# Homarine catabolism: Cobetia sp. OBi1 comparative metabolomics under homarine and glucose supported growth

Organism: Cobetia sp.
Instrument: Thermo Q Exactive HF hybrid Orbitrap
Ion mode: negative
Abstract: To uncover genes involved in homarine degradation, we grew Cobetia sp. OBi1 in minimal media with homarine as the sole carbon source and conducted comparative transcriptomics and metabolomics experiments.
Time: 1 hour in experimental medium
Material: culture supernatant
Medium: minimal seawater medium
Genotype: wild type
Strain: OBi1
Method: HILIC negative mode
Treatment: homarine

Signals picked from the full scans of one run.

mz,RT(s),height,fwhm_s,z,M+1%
84.019,1109,1.1e5,25,-,-
104.024,1109,1.1e5,6,-,-
147.031,1109,1.1e5,10,-,-
151.062,1109,1.1e5,18,-,-
98.035,1109,1.1e5,7,-,-
200.058,1109,1.1e5,11,-,-
178.062,1109,1.1e5,37,-,-
146.055,1109,1.0e5,10,-,-
228.089,1109,1.0e5,32,-,-
135.030,1109,1.0e5,32,-,-
160.062,1109,1.0e5,15,-,-
174.078,1109,8.8e4,30,-,-
180.078,1109,8.1e4,12,-,-
162.078,1109,8.0e4,15,-,-
143.036,1109,8.0e4,6,-,-
84.027,1109,7.9e4,46,-,-
135.067,1109,6.6e4,30,-,-
176.046,1109,6.2e4,16,-,-
141.030,1109,5.5e4,8,-,-
201.078,1110,1.1e5,19,-,-
230.105,1110,8.9e4,21,-,-
158.016,1110,7.8e4,69,-,-
243.100,1110,7.5e4,25,-,-
168.041,1110,7.4e4,7,-,-
212.018,1110,7.0e4,8,-,-
215.069,1110,6.5e4,13,-,-
237.125,1110,6.2e4,17,-,-
117.045,1110,5.6e4,14,-,-
112.998,1111,1.3e5,43,-,-
114.935,1112,5.3e4,16,-,-
93.019,1113,7.4e4,14,-,-
322.920,1113,6.6e4,9,-,-
283.630,1113,6.5e4,94,-,-
88.039,1113,5.6e4,16,-,-
154.062,1114,9.2e4,23,-,-
225.089,1114,8.0e4,69,-,-
98.035,1114,7.7e4,21,-,-
142.040,1114,7.1e4,16,-,-
73.016,1114,6.0e4,23,-,-
85.040,1114,5.3e4,14,-,-
144.975,1114,4.9e4,12,-,-
96.959,1115,2.5e5,90,-,-
94.029,1115,1.5e5,28,-,-
129.091,1115,1.4e5,203,-,-
148.112,1115,7.1e4,95,-,-
157.086,1115,6.7e4,11,-,-
406.903,1115,6.6e4,29,-,-
147.031,1115,6.1e4,26,-,-
92.050,1116,2.3e5,112,-,-
200.094,1116,1.0e5,41,-,-
238.095,1116,8.1e4,111,-,-
123.463,1116,5.2e4,13,-,-
141.001,1117,1.8e5,67,-,-
213.994,1117,5.1e4,6,-,-
66.009,1119,3.4e5,11,-,-
71.013,1120,8.0e4,27,-,-
214.081,1121,3.0e5,106,-,-
200.997,1121,8.1e4,33,-,-
141.966,1121,6.2e4,13,-,-
150.959,1122,5.9e4,15,-,-
92.032,1122,5.1e4,10,-,-
127.014,1124,5.3e4,8,-,-
138.940,1125,5.9e4,41,-,-
153.984,1125,5.4e4,9,-,-
123.463,1125,4.9e4,10,-,-
158.035,1126,5.8e4,14,-,-
183.067,1127,7.1e4,10,-,-
149.035,1127,5.7e4,6,-,-
180.078,1127,5.4e4,12,-,-
162.078,1127,5.0e4,9,-,-
293.177,1127,4.8e4,21,-,-
61.017,1128,3.0e5,7,-,-
311.170,1128,2.5e5,5,-,-
325.185,1128,2.3e5,4,-,-
297.154,1128,8.7e4,11,-,-
214.934,1128,5.4e4,28,-,-
210.974,1128,4.8e4,19,-,-
82.960,1128,8.8e4,32,-,-
173.977,1128,7.3e4,45,-,-
85.040,1129,6.1e4,6,-,-
61.036,1130,8.9e4,9,-,-
174.974,1132,7.3e4,99,-,-
112.985,1133,1.4e5,19,-,-
192.963,1133,7.0e4,32,-,-
157.086,1133,6.9e4,65,-,-
227.613,1134,7.9e4,22,-,-
61.009,1134,7.8e4,14,-,-
150.959,1134,6.2e4,22,-,-
88.039,1134,6.0e4,6,-,-
115.003,1134,6.0e4,27,-,-
142.040,1134,5.1e4,14,-,-
198.023,1135,5.4e4,8,-,-
155.046,1135,5.3e4,16,-,-
135.044,1136,4.9e4,5,-,-
61.027,1137,9.3e4,36,-,-
61.036,1139,7.2e4,12,-,-
140.965,1140,2.4e5,78,-,-
134.981,1140,1.8e5,235,-,-
184.938,1140,1.2e5,36,-,-
132.039,1140,5.6e4,6,-,-
95.060,1140,5.3e4,10,-,-
115.050,1141,5.2e4,14,-,-
338.897,1141,5.2e4,11,-,-
61.998,1142,2.6e5,20,-,-
185.011,1142,5.8e4,9,-,-
180.078,1142,4.7e4,7,-,-
61.005,1143,5.5e4,17,-,-
177.041,1143,5.2e4,6,-,-
79.029,1143,4.8e4,12,-,-
61.008,1145,8.4e4,19,-,-
85.040,1145,5.5e4,11,-,-
115.003,1145,5.2e4,13,-,-
192.976,1145,5.0e4,11,-,-
66.009,1147,4.1e5,7,-,-
76.987,1147,1.8e5,13,-,-
94.004,1147,1.2e5,12,-,-
147.031,1147,8.4e4,11,-,-
137.046,1147,6.4e4,19,-,-
135.019,1147,6.4e4,13,-,-
196.063,1147,5.3e4,27,-,-
162.078,1147,5.2e4,14,-,-
162.030,1147,4.7e4,13,-,-
115.014,1149,6.3e4,18,-,-
61.027,1150,8.9e4,22,-,-
117.928,1151,5.6e4,7,-,-
214.081,1152,2.6e5,25,-,-
322.920,1152,5.7e4,11,-,-
157.011,1153,1.3e5,79,-,-
280.906,1153,7.5e4,17,-,-
103.039,1153,7.1e4,36,-,-
142.962,1153,5.0e4,13,-,-
141.066,1153,4.9e4,7,-,-
143.071,1154,7.4e4,50,-,-
166.050,1154,5.4e4,5,-,-
176.046,1154,5.2e4,9,-,-
94.963,1154,4.7e4,19,-,-
135.067,1155,6.6e4,52,-,-
180.078,1155,4.9e4,7,-,-
225.089,1156,7.0e4,7,-,-
132.020,1156,6.7e4,20,-,-
168.041,1156,6.1e4,32,-,-
154.972,1156,5.6e4,45,-,-
95.060,1156,4.8e4,7,-,-
154.981,1157,6.0e4,12,-,-
101.035,1158,8.5e4,38,-,-
99.008,1158,7.2e4,60,-,-
208.950,1158,5.5e4,6,-,-
174.974,1160,6.6e4,4,-,-
211.282,1161,5.9e4,24,-,-
61.036,1162,6.3e4,6,-,-
158.072,1163,7.1e4,29,-,-
192.963,1163,5.8e4,17,-,-
113.023,1164,6.7e4,58,-,-
144.975,1164,5.4e4,58,-,-
311.169,1166,1.5e5,6,-,-
61.009,1166,8.3e4,24,-,-
158.016,1166,7.5e4,33,-,-
284.268,1166,6.7e4,24,-,-
325.185,1166,1.2e5,10,-,-
90.009,1167,3.5e5,5,-,-
161.046,1167,2.1e5,18,-,-
146.035,1167,1.6e5,6,-,-
177.041,1167,1.1e5,9,-,-
135.019,1167,1.1e5,14,-,-
117.020,1167,1.0e5,6,-,-
207.089,1167,9.2e4,29,-,-
132.020,1167,8.5e4,26,-,-
200.058,1167,8.5e4,19,-,-
104.024,1167,8.4e4,18,-,-
211.074,1167,7.9e4,10,-,-
196.063,1167,6.6e4,7,-,-
176.058,1167,5.1e4,6,-,-
114.019,1168,2.0e5,26,-,-
158.047,1168,1.0e5,8,-,-
183.067,1168,9.1e4,45,-,-
126.030,1168,7.6e4,10,-,-
103.039,1168,6.7e4,9,-,-
127.014,1168,6.4e4,9,-,-
141.066,1168,5.8e4,8,-,-
210.974,1168,5.6e4,31,-,-
85.040,1168,5.5e4,15,-,-
61.998,1169,2.0e5,19,-,-
173.977,1169,7.6e4,70,-,-
150.959,1169,6.7e4,13,-,-
165.041,1169,5.8e4,7,-,-
235.122,1169,5.4e4,8,-,-
214.081,1170,2.2e5,11,-,-
272.925,1170,7.7e4,19,-,-
153.984,1170,4.9e4,7,-,-
108.019,1171,4.1e5,13,-,-
107.024,1171,4.1e5,32,-,-
125.035,1171,3.1e5,13,-,-
69.008,1171,2.6e5,18,-,-
93.008,1171,2.6e5,14,-,-
76.987,1171,2.1e5,5,-,-
84.019,1171,1.7e5,17,-,-
127.050,1171,1.4e5,13,-,-
76.003,1171,1.4e5,19,-,-
94.040,1171,8.8e4,7,-,-
212.873,1171,7.0e4,125,-,-
